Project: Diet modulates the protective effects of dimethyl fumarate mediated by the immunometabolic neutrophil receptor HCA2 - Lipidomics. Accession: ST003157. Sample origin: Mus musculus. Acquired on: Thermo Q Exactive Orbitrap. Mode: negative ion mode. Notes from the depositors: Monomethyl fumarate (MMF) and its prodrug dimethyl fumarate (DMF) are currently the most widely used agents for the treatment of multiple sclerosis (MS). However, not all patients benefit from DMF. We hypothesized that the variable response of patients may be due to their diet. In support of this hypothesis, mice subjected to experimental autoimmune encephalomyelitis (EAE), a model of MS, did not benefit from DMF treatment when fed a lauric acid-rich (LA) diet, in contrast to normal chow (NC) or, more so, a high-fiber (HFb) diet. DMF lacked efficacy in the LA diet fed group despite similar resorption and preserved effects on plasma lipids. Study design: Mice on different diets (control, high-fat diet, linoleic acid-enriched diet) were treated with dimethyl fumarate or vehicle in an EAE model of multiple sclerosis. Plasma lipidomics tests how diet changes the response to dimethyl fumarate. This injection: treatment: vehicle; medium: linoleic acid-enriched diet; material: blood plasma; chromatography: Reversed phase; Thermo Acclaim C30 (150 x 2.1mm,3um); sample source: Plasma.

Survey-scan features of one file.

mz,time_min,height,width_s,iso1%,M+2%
553.840,35.50,8.6e4,8,-,-
684.748,35.50,8.3e4,5,-,-
771.523,35.50,7.8e4,22,-,-
728.473,35.50,7.6e4,16,-,-
483.797,35.50,7.0e4,5,-,-
672.412,35.50,6.5e4,32,40,-
624.805,35.50,6.4e4,30,-,-
553.804,35.50,6.0e4,7,-,-
581.872,35.50,5.8e4,16,-,-
827.587,35.50,5.5e4,7,-,-
718.481,35.50,5.4e4,20,-,-
469.782,35.50,5.3e4,15,-,-
380.922,35.50,5.0e4,9,-,-
599.881,35.50,4.7e4,6,-,-
569.855,35.50,4.5e4,27,-,-
555.839,35.50,4.5e4,5,-,-
465.787,35.50,4.3e4,7,-,-
473.092,35.50,4.3e4,13,-,-
882.646,35.50,4.2e4,42,-,-
735.461,35.50,4.1e4,15,-,-
514.801,35.62,7.9e4,165,-,-
657.867,35.62,5.5e4,539,-,-
643.852,36.08,8.2e4,609,-,-
502.845,36.21,4.6e4,39,-,-
656.716,36.21,4.2e4,13,-,-
434.893,36.21,4.0e4,44,-,-
861.828,36.33,4.7e4,28,-,-
366.906,36.41,8.1e4,39,-,-
483.797,36.41,5.7e4,39,-,-
687.760,36.41,4.2e4,35,-,-
589.880,36.46,5.4e4,91,-,-
638.821,36.46,4.9e4,35,-,-
714.458,36.48,2.2e5,41,-,-
687.429,36.48,1.5e5,36,-,-
770.520,36.48,1.2e5,39,-,-
700.479,36.48,1.0e5,67,53,-
798.552,36.48,9.2e4,13,-,-
733.463,36.48,8.5e4,13,-,-
434.857,36.48,8.5e4,97,-,-
670.732,36.48,7.9e4,11,-,-
728.509,36.48,6.6e4,18,-,-
826.583,36.48,6.0e4,39,-,-
672.446,36.48,5.9e4,20,52,-
674.726,36.48,5.8e4,31,-,-
684.747,36.48,5.7e4,9,-,-
688.741,36.48,5.6e4,19,-,-
854.615,36.48,5.2e4,16,-,-
656.716,36.48,4.4e4,13,-,-
756.505,36.48,4.1e4,13,45,-
872.617,36.48,4.0e4,11,45,-
667.372,36.48,3.9e4,12,-,-
503.882,36.68,4.4e4,30,-,-
928.836,36.70,8.9e5,8,16,8
738.889,36.70,7.1e5,10,12,-
1064.810,36.70,6.4e5,8,20,8
874.864,36.70,5.4e5,10,15,-
1132.798,36.70,4.9e5,8,24,-
1010.840,36.70,4.4e5,8,13,-
1078.827,36.70,4.1e5,8,20,-
1200.786,36.70,3.7e5,8,-,-
1146.814,36.70,3.4e5,8,-,-
1336.760,36.70,2.3e5,8,-,-
935.844,36.70,2.1e5,10,-,-
1282.788,36.70,2.1e5,8,30,-
758.867,36.70,1.8e5,8,-,-
956.869,36.70,1.5e5,8,-,-
901.850,36.70,1.5e5,8,-,-
820.893,36.70,1.5e5,10,-,-
731.881,36.70,1.5e5,8,-,-
1472.733,36.70,1.3e5,8,-,-
1024.855,36.70,1.3e5,8,-,-
1234.778,36.70,1.3e5,8,27,-
752.904,36.70,1.3e5,10,-,-
867.857,36.70,1.2e5,8,-,-
888.881,36.70,1.1e5,10,-,-
697.887,36.70,1.1e5,10,-,-
1540.723,36.70,1.1e5,8,-,-
1092.842,36.70,1.1e5,10,-,-
1554.738,36.70,8.5e4,13,-,-
772.883,36.70,7.9e4,13,-,-
1296.806,36.70,5.8e4,11,-,-
1228.818,36.70,5.7e4,14,-,-
1106.801,36.70,5.0e4,12,-,-
1204.773,36.70,4.9e4,11,-,-
834.364,36.70,4.4e4,14,-,-
996.824,36.75,8.1e5,8,20,-
602.914,36.75,7.9e5,10,10,-
806.877,36.75,7.2e5,10,15,-
670.902,36.75,6.8e5,10,14,-
452.923,36.75,6.0e5,10,-,-
942.852,36.75,5.6e5,10,13,-
534.926,36.75,5.4e5,10,9,-
1268.773,36.75,3.0e5,8,-,-
1214.802,36.75,2.9e5,8,29,-
1037.827,36.75,2.6e5,7,-,-
1030.816,36.75,2.6e5,7,-,-
1003.832,36.75,2.5e5,7,-,-
1105.812,36.75,2.4e5,7,-,-
1350.776,36.75,2.4e5,8,33,22
1071.818,36.75,2.3e5,8,-,-
962.829,36.75,2.2e5,7,-,-
466.938,36.75,2.2e5,8,-,-
1418.762,36.75,2.1e5,7,33,-
384.935,36.75,2.1e5,10,-,-
833.863,36.75,2.1e5,8,-,-
1139.806,36.75,2.0e5,7,-,-
1404.748,36.75,2.0e5,8,35,-
969.838,36.75,2.0e5,7,-,-
1098.806,36.75,2.0e5,10,-,-
765.875,36.75,1.9e5,10,-,-
1275.778,36.75,1.9e5,12,-,-
1173.800,36.75,1.9e5,7,32,-
799.869,36.75,1.8e5,7,-,-
894.842,36.75,1.7e5,8,-,-
1343.769,36.75,1.7e5,10,-,-
1241.784,36.75,1.7e5,7,-,-
1486.748,36.75,1.6e5,7,-,-
1207.795,36.75,1.6e5,7,-,-
1044.835,36.75,1.6e5,11,-,-
826.854,36.75,1.6e5,8,-,-
1166.793,36.75,1.5e5,10,-,-
690.879,36.75,1.3e5,10,-,-
616.929,36.75,1.3e5,10,-,-
1309.770,36.75,1.3e5,7,60,-
1248.797,36.75,1.2e5,10,-,-
532.020,36.75,1.2e5,11,-,-
684.917,36.75,1.1e5,10,-,-
1112.820,36.75,1.1e5,10,-,-
1316.781,36.75,1.1e5,10,-,-
976.847,36.75,1.0e5,14,-,-
840.870,36.75,9.8e4,11,-,-
1445.749,36.75,9.5e4,11,-,-
1378.758,36.75,9.0e4,9,-,-
548.942,36.75,8.0e4,10,-,-
1160.832,36.75,8.0e4,11,-,-
1317.281,36.75,7.9e4,10,-,-
1364.788,36.75,7.5e4,10,-,-
537.769,36.75,7.4e4,8,-,-
1038.815,36.75,6.2e4,14,-,-
1438.739,36.75,5.8e4,12,-,-
600.854,36.75,5.4e4,12,-,-
1289.792,36.75,5.4e4,8,-,-
1432.770,36.75,5.2e4,12,-,-
329.030,36.80,3.5e5,7,-,-
383.982,36.80,2.3e5,11,-,-
351.012,36.80,1.9e5,6,-,-
458.001,36.80,1.9e5,11,-,-
486.988,36.80,6.1e4,7,-,-
606.039,36.80,6.0e4,11,-,-
850.903,36.80,5.3e4,11,-,-
622.963,36.80,4.1e4,7,-,-
694.863,36.82,2.0e5,4,-,-
830.839,36.82,1.8e5,7,-,-
898.827,36.82,1.5e5,4,-,-
558.888,36.82,1.5e5,4,-,-
630.887,36.85,9.5e4,11,-,-
698.874,36.85,9.4e4,16,-,-
766.862,36.85,9.4e4,11,-,-
834.850,36.85,9.3e4,15,-,-
902.839,36.85,8.3e4,13,-,-
970.827,36.85,6.9e4,14,-,-
848.866,36.85,5.6e4,7,-,-
712.891,36.85,4.6e4,8,-,-
690.951,36.85,4.5e4,6,-,-
1159.850,36.87,4.8e4,8,-,-
780.878,36.87,4.1e4,8,-,-
1091.862,36.89,5.4e4,5,-,-
887.897,36.89,5.0e4,8,-,-
1065.863,36.89,4.2e4,7,-,-
819.909,36.89,3.9e4,7,-,-
751.922,36.91,4.4e4,10,-,-
683.934,36.91,4.3e4,16,-,-
650.871,36.91,4.3e4,16,-,-
553.805,37.01,1.0e6,6,-,-
343.996,37.01,9.4e5,6,12,2
539.789,37.01,7.3e5,6,-,-
567.820,37.01,5.8e5,6,-,-
493.820,37.01,4.3e5,6,-,-
567.855,37.01,3.7e5,6,-,-
521.815,37.01,2.8e5,6,-,-
507.799,37.01,2.7e5,6,-,-
390.871,37.01,2.7e5,6,-,-
475.809,37.01,2.5e5,6,-,-
535.794,37.01,2.1e5,6,-,-
572.853,37.01,7.5e4,6,-,-
300.006,37.01,6.4e4,6,-,-
420.842,37.01,5.2e4,10,-,-
342.001,37.01,5.1e4,11,-,-
547.791,37.01,5.0e4,8,-,-
412.853,37.01,4.6e4,6,-,-
367.908,37.01,4.5e4,6,-,-
498.850,37.01,4.1e4,8,-,-
465.789,37.12,2.0e5,7,-,-
479.805,37.12,1.7e5,7,-,-
553.806,37.12,1.3e5,7,-,-
539.790,37.12,9.2e4,7,-,-
567.822,37.12,7.4e4,7,-,-
493.821,37.12,7.4e4,7,-,-
567.857,37.12,4.2e4,7,-,-
553.841,37.12,4.1e4,7,-,-
507.800,37.12,4.0e4,7,-,-
